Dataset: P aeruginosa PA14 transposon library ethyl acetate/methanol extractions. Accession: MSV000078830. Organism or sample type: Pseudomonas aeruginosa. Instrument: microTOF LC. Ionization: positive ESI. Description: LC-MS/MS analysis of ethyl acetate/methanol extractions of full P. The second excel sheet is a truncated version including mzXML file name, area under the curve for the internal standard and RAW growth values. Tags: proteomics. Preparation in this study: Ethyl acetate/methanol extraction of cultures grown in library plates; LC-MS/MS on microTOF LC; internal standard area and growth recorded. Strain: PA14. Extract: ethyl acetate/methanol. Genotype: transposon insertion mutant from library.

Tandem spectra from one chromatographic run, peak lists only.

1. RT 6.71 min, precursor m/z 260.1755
mz,intensity
175.0643,100
159.0686,43
146.0588,34
130.0651,33
188.0763,27
176.0623,26
258.1518,21
189.0761,18
147.0701,15
186.0574,13

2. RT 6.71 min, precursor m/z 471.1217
mz,intensity
368.3539,100
172.1166,88
311.2953,54
328.3134,30
116.0522,27
469.4225,27
369.3498,23
312.3056,16
468.4436,15
123.1310,13

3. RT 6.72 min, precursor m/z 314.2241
mz,intensity
188.0729,100
81.0714,70
312.3571,70
202.0838,68
175.0657,66
187.0968,64
312.2038,64
200.0730,55
297.3344,52
184.9012,50

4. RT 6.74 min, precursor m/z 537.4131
mz,intensity
286.1755,100
369.1978,79
535.3807,78
519.0774,71
288.2322,64
356.2577,62
323.1161,55
229.1617,47
534.3118,47
188.0695,45

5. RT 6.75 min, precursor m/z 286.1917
mz,intensity
186.0555,100
175.0650,97
200.0671,18
202.0851,17
147.0706,16
188.0742,15
284.2992,10
189.0820,9
174.0475,8
199.0555,8

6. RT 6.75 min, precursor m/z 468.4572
mz,intensity
368.3528,100
311.2965,45
369.3446,36
328.3300,27
85.0677,25
172.1180,24
116.0569,19
249.2579,18
286.0406,16
354.3354,14

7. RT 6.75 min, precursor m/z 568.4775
mz,intensity
368.3545,100
311.3089,28
243.1374,19
157.1023,17
286.2017,14
292.1911,13
395.2126,13
566.4741,12
412.1675,12
528.7207,11

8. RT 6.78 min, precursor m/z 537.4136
mz,intensity
535.4037,100
194.1131,76
248.1214,73
197.1979,49
258.1504,49
251.1123,47
534.3456,47
286.1748,45
451.3187,45
535.0630,45

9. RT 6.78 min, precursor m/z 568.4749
mz,intensity
368.3509,100
123.1165,22
369.3477,18
511.2639,17
311.2952,15
256.1267,14
286.1730,13
370.3611,12
328.3262,11
394.3689,11

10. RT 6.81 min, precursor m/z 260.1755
mz,intensity
175.0623,100
176.0667,31
146.0573,26
188.0724,26
147.0701,18
200.0992,18
133.0472,18
186.0618,15
258.1499,14
144.0892,9

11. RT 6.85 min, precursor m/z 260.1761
mz,intensity
175.0616,100
188.0714,53
176.0697,30
189.0782,30
146.0549,28
162.0536,28
147.0699,28
186.0616,26
159.0686,21
172.0703,20

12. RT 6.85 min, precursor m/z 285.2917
mz,intensity
186.0569,100
175.0627,35
174.0560,29
146.0605,22
198.0941,17
188.0733,17
187.0625,12
98.1064,9
201.1288,9
168.0722,7

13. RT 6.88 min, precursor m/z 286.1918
mz,intensity
186.0583,100
175.0630,44
188.0716,19
147.0713,13
189.0743,12
146.0617,10
187.0548,9
200.0700,9
159.0787,7
174.0543,7

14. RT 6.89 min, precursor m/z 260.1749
mz,intensity
175.0647,100
147.0694,35
159.0711,30
188.0751,22
146.0629,18
161.0493,17
93.0596,16
176.0768,13
186.0551,12
189.0848,11

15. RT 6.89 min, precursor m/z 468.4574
mz,intensity
368.3503,100
311.2935,51
328.3229,18
102.0938,15
369.3511,13
172.1161,10
466.5304,8
116.0500,7
175.1443,7
268.0760,6

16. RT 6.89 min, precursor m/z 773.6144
mz,intensity
219.1760,100
203.1500,14
220.1824,10
455.2960,9
511.3539,9
441.3284,6
325.0897,6
292.1693,6
316.2215,6
479.9662,6

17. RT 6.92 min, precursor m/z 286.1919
mz,intensity
186.0564,100
175.0634,43
188.0729,26
202.0858,25
187.0589,22
176.0712,15
146.0621,11
201.0751,9
159.0648,9
147.0618,9

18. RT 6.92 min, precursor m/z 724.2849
mz,intensity
683.2319,100
685.2294,39
684.2347,23
667.1995,21
359.0464,13
686.2311,12
685.4338,12
668.2065,11
687.2214,8
415.1085,8

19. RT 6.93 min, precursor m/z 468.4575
mz,intensity
368.3574,100
311.2931,65
328.3187,34
369.3508,21
300.1880,14
370.3637,14
312.3077,12
102.0919,11
329.3152,11
109.0990,10

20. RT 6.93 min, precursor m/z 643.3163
mz,intensity
255.1920,100
288.1885,89
107.0516,82
205.1720,82
242.1546,75
322.0287,73
484.3894,73
283.2703,70
416.2280,66
477.3224,66

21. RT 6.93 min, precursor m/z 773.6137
mz,intensity
219.1754,100
163.1144,15
220.1816,13
214.1422,10
135.1144,9
195.0028,8
108.0828,8
257.0975,8
511.3520,8
466.3184,8

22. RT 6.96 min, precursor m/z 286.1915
mz,intensity
186.0545,100
175.0641,51
188.0717,22
176.0687,16
146.0646,15
162.0563,14
172.0708,11
174.0544,11
198.0907,10
187.0571,8

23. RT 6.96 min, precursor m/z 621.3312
mz,intensity
223.0526,100
509.1851,99
279.1131,57
453.1246,40
271.2087,28
397.0568,20
241.0668,18
454.1250,15
510.1948,14
297.1227,14

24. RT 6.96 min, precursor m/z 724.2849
mz,intensity
683.2343,100
685.2371,51
684.2306,34
686.2332,16
667.1923,16
669.1948,9
417.1086,9
333.0246,8
627.1579,7
415.1094,7

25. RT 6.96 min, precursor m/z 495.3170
mz,intensity
260.1728,100
273.2565,78
493.3290,66
306.1365,62
473.3429,62
298.3577,59
380.3277,59

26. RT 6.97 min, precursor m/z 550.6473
mz,intensity
298.3438,100
381.2606,91
287.1834,87
230.1084,84
150.0571,80
166.1200,73
275.1141,64
175.1192,62
189.1639,60
495.5069,58

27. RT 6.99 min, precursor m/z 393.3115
mz,intensity
149.0245,100
279.1565,17
151.0267,15
150.0308,15
391.2666,13
168.0312,8
188.0782,8
281.1671,7
393.3115,7
149.8618,6

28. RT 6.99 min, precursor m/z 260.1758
mz,intensity
175.0632,100
147.0664,25
146.0629,23
186.0550,21
258.1611,15
159.0702,11
188.0677,8
189.0848,8
200.1001,7
93.0596,7

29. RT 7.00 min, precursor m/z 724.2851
mz,intensity
683.2321,100
685.2293,44
684.2385,41
361.0497,11
667.1968,11
686.2389,11
359.0485,10
668.2133,10
685.4506,8
433.1185,6

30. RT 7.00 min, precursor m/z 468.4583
mz,intensity
368.3528,100
311.2970,41
369.3646,22
102.0919,14
412.3799,10
329.3171,9
107.0845,8
81.0714,8
123.1168,8
109.0989,7
